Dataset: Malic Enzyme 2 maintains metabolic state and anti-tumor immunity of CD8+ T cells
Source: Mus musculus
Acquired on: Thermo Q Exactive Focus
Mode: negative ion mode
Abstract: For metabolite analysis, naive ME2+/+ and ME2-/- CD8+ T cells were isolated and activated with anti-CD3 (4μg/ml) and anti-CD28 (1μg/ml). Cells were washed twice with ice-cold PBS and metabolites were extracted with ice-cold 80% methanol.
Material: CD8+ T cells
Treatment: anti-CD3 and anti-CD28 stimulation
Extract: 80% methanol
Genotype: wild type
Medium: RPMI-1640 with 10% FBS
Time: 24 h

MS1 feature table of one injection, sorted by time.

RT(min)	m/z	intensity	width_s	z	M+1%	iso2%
24.95	159.010	2.0e5	46	-	-	-
24.96	171.103	7.2e5	25	-	-	-
24.96	72.993	4.6e5	10	-	-	-
24.96	134.973	2.7e5	289	-	-	-
24.98	83.025	1.4e6	5	-	-	-
24.99	137.036	1.6e5	20	-	-	-
24.99	88.004	1.5e5	17	-	-	-
25.01	75.009	2.1e6	11	-	-	-
25.01	98.025	1.4e6	14	1	5	-
25.01	121.030	1.4e6	8	1	9	-
25.01	85.004	1.3e6	12	-	-	-
25.01	108.020	4.1e5	9	-	-	-
25.01	96.009	3.3e5	18	-	-	-
25.01	111.020	3.2e5	48	-	-	-
25.01	86.025	3.1e5	17	-	-	-
25.01	107.025	2.8e5	12	-	-	-
25.01	114.020	2.6e5	19	-	-	-
25.01	99.020	2.6e5	17	-	-	-
25.01	125.036	2.5e5	12	-	-	-
25.01	100.004	2.3e5	27	-	-	-
25.01	113.036	2.2e5	16	-	-	-
25.01	84.009	1.7e5	11	-	-	-
25.01	293.176	1.6e5	11	-	-	-
25.01	72.009	1.5e5	13	-	-	-
25.01	90.020	1.5e5	10	-	-	-
25.01	123.020	1.4e5	6	-	-	-
25.03	116.935	3.6e5	5	-	-	-
25.03	74.025	3.1e5	46	-	-	-
25.03	123.902	1.6e5	3	-	-	-
25.03	391.909	1.4e5	23	-	-	-
25.04	173.958	2.1e6	4	-	-	-
25.04	130.088	5.5e5	54	-	-	-
25.04	279.923	2.2e5	10	-	-	-
25.04	164.072	1.5e5	7	-	-	-
25.07	288.890	9.3e5	5	-	-	-
25.07	192.902	2.6e5	5	-	-	-
25.07	352.858	2.3e5	6	-	-	-
25.07	194.906	2.1e5	4	-	-	-
25.07	220.147	1.8e5	5	-	-	-
25.07	258.921	1.6e5	10	-	-	-
25.09	174.955	1.9e6	6	-	-	-
25.09	272.895	1.4e6	8	-	-	-
25.09	254.884	1.3e6	6	-	-	-
25.09	208.935	1.2e6	15	-	-	-
25.09	293.892	1.2e6	14	1	10	11
25.09	234.922	1.2e6	16	-	-	-
25.09	336.899	1.1e6	6	1	32	10
25.09	178.984	8.8e5	8	-	-	-
25.09	200.961	8.1e5	13	-	-	-
25.09	294.889	7.9e5	11	-	-	-
25.09	430.836	7.9e5	5	1	36	17
25.09	311.902	6.8e5	7	1	11	18
25.09	508.814	5.9e5	5	1	28	17
25.09	176.936	5.7e5	8	-	-	-
25.09	312.899	4.9e5	6	-	-	-
25.09	374.895	4.6e5	18	1	25	16
25.09	270.879	3.9e5	5	-	-	-
25.09	335.938	3.5e5	15	-	-	-
25.09	236.928	3.3e5	13	-	-	-
25.09	412.826	3.3e5	6	-	-	-
25.09	174.947	3.3e5	20	-	-	-
25.09	300.969	3.3e5	14	-	-	-
25.09	82.030	3.2e5	18	-	-	-
25.09	396.866	3.2e5	5	-	-	-
25.09	176.907	3.1e5	14	-	-	-
25.09	335.903	2.9e5	7	-	-	-
25.09	304.928	2.8e5	17	-	-	-
25.09	288.909	2.8e5	16	-	-	-
25.09	276.932	2.8e5	6	-	-	-
25.09	414.877	2.7e5	4	-	-	-
25.09	474.844	2.6e5	5	-	-	-
25.09	194.917	2.5e5	11	-	-	-
25.09	332.862	2.3e5	5	-	-	-
25.09	360.936	2.1e5	6	-	-	-
25.09	366.868	2.1e5	5	-	-	-
25.09	274.972	2.0e5	6	-	-	-
25.09	550.770	2.0e5	6	-	-	-
25.09	454.873	1.8e5	14	1	41	-
25.09	330.937	1.8e5	6	-	-	-
25.09	448.847	1.7e5	5	-	-	-
25.09	382.906	1.6e5	15	-	-	-
25.09	401.089	1.6e5	5	-	-	-
25.09	470.829	1.6e5	20	-	-	-
25.09	364.890	1.4e5	16	-	-	-
25.09	218.954	1.3e5	17	-	-	-
25.10	334.939	1.7e6	18	-	-	-
25.10	233.925	1.4e6	15	1	11	-
25.10	286.912	6.9e5	15	-	-	-
25.10	394.906	5.0e5	14	1	33	24
25.10	210.932	5.0e5	16	-	-	-
25.10	314.928	4.4e5	37	-	-	-
25.10	392.852	3.2e5	21	-	-	-
25.10	434.862	3.0e5	17	1	37	-
25.10	336.936	2.7e5	15	-	-	-
25.10	274.881	2.6e5	9	-	-	-
25.10	97.041	2.1e5	14	-	-	-
25.10	184.995	2.0e5	48	-	-	-
25.10	314.942	1.3e5	10	-	-	-
25.12	174.955	2.0e6	4	-	-	-
25.12	155.947	1.1e6	10	1	14	-
25.12	92.026	3.8e5	14	-	-	-
25.12	316.928	2.6e5	14	-	-	-
25.12	122.036	2.5e5	12	-	-	-
25.12	172.953	2.1e5	19	-	-	-
25.12	134.036	1.7e5	10	-	-	-
25.12	136.052	1.7e5	13	-	-	-
25.12	148.052	1.5e5	13	-	-	-
25.12	93.010	1.4e5	5	-	-	-
25.13	166.984	2.2e6	9	-	-	-
25.13	121.030	9.4e5	30	-	-	-
25.13	109.041	4.9e5	15	-	-	-
25.13	91.030	2.9e5	9	-	-	-
25.13	90.010	2.0e5	5	-	-	-
25.15	179.038	1.4e6	9	-	-	-
25.15	95.980	1.1e6	12	-	-	-
25.15	158.951	1.7e5	15	-	-	-
25.16	227.005	3.5e5	25	-	-	-
25.16	332.885	2.6e5	18	-	-	-
25.16	136.937	1.9e5	32	-	-	-
25.18	314.026	2.1e5	8	-	-	-
25.19	155.947	1.0e6	37	-	-	-
25.19	250.145	5.5e5	17	-	-	-
25.19	257.961	4.5e5	36	1	18	-
25.19	136.991	2.7e5	20	-	-	-
25.19	156.002	2.4e5	46	-	-	-
25.19	162.983	1.5e5	26	-	-	-
25.19	105.046	1.4e5	11	-	-	-
25.21	166.984	2.3e6	30	-	-	-
25.21	178.984	1.4e6	11	-	-	-
25.21	171.139	1.1e6	65	-	-	-
25.21	226.951	1.8e5	45	-	-	-
25.21	148.973	1.8e5	18	-	-	-
25.21	315.928	1.5e5	6	-	-	-
25.22	143.108	4.5e5	275	-	-	-
25.22	177.017	3.4e5	44	-	-	-
25.22	416.888	2.1e5	11	-	-	-
25.22	132.868	1.9e5	14	-	-	-
25.24	156.944	6.8e5	45	-	-	-
25.25	96.978	8.5e5	17	-	-	-
25.25	156.999	1.8e5	25	-	-	-
25.27	106.041	1.8e6	5	1	8	-
25.27	176.984	1.3e6	14	-	-	-
25.27	244.961	5.2e5	35	-	-	-
25.27	132.057	2.0e5	3	-	-	-
25.27	180.042	1.6e5	30	-	-	-
25.27	145.052	1.6e5	5	-	-	-
25.28	398.932	1.6e5	19	-	-	-
25.30	178.984	1.5e6	7	-	-	-
25.30	168.981	2.2e5	36	-	-	-
25.30	172.143	1.6e5	39	-	-	-
25.31	396.349	1.7e5	7	-	-	-
25.31	121.021	1.4e5	29	-	-	-
25.31	391.289	1.3e5	38	-	-	-
25.33	116.935	1.5e6	6	-	-	-
25.33	179.038	1.5e6	20	-	-	-
25.33	674.185	1.4e5	31	-	-	-
25.36	89.025	2.0e6	7	-	-	-
25.38	172.962	1.6e5	13	-	-	-
25.41	277.145	1.6e5	26	-	-	-
25.42	106.041	2.3e6	6	-	-	-
25.42	269.213	2.9e5	18	-	-	-
25.42	171.068	1.7e5	4	-	-	-
25.42	252.979	1.5e5	22	-	-	-
25.42	92.026	1.5e5	6	-	-	-
25.42	118.041	1.4e5	7	-	-	-
25.44	398.125	1.5e5	36	-	-	-
25.45	173.958	2.1e6	6	-	-	-
25.45	120.017	1.0e6	45	-	-	-
25.45	96.978	8.9e5	27	-	-	-
25.45	425.124	2.2e5	24	-	-	-
25.45	295.228	2.1e5	8	-	-	-
25.45	336.910	1.6e5	39	-	-	-
25.47	116.935	2.0e6	11	-	-	-
25.47	121.014	7.3e5	51	-	-	-
25.47	213.186	3.8e5	26	-	-	-
25.47	299.202	1.9e5	15	-	-	-
25.47	172.963	1.5e5	18	-	-	-
25.48	254.907	2.9e5	48	-	-	-
25.48	593.131	1.6e5	10	-	-	-
25.48	225.186	1.4e5	13	-	-	-
25.50	265.148	2.0e6	14	1	15	-
25.50	293.213	1.6e5	16	-	-	-
25.51	321.220	8.6e5	14	1	17	-
25.51	299.260	4.3e5	16	-	-	-
25.51	301.218	2.6e5	16	-	-	-
25.53	179.038	1.6e6	23	-	-	-
25.53	95.980	1.4e6	36	-	-	-
25.53	297.244	6.0e5	17	1	21	-
25.53	310.178	1.5e5	8	-	-	-
25.57	309.175	8.3e5	15	-	-	-
25.57	297.153	7.0e5	14	1	18	-
25.57	353.201	5.3e5	17	1	21	-
25.57	275.169	3.0e5	17	-	-	-
25.57	271.228	3.0e5	25	-	-	-
25.57	83.036	2.0e5	29	-	-	-
25.59	397.227	4.2e5	14	-	-	-
25.59	277.218	3.4e5	17	-	-	-
25.59	221.155	1.4e5	38	-	-	-
25.59	204.971	1.3e5	18	-	-	-
25.60	109.041	6.2e5	6	-	-	-
